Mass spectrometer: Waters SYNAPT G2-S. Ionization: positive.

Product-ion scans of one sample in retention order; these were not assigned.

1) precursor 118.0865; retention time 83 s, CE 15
strong (>30%): 118.087
medium (5-30%): 104.778 106.989 108.357 108.633 112.228 112.734

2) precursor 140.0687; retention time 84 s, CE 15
strong (>30%): 121.903

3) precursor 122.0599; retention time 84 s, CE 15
strong (>30%): 122.065

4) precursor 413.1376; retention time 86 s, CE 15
strong (>30%): 263.193 276.232 291.118 309.130 370.077
medium (5-30%): 246.074 327.962 358.825 394.151 398.291

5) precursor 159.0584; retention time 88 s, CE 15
strong (>30%): 132.949
medium (5-30%): 118.964 137.992 141.046 144.079 145.075 145.084 149.964 155.972 159.060

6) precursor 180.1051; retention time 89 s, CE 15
strong (>30%): 108.045 121.012 124.049 147.852 148.075 165.977 166.053 180.104
medium (5-30%): 117.882 135.030

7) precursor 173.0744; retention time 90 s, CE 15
strong (>30%): 138.968 139.032 157.043
medium (5-30%): 106.962 111.099 132.079 155.027 158.049 159.040 173.072

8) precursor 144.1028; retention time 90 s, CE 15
strong (>30%): 102.037 129.222 144.100

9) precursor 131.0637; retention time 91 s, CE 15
strong (>30%): 131.064
medium (5-30%): 101.016 108.047 113.050 115.050

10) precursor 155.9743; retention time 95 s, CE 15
strong (>30%): 108.085 129.071 140.885 144.053

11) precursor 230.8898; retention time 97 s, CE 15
strong (>30%): 128.949 129.123 132.918 134.891 159.060 172.936 180.920 190.947 195.885 199.948

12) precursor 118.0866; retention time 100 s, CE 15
strong (>30%): 118.087
medium (5-30%): 102.011 102.629 114.876
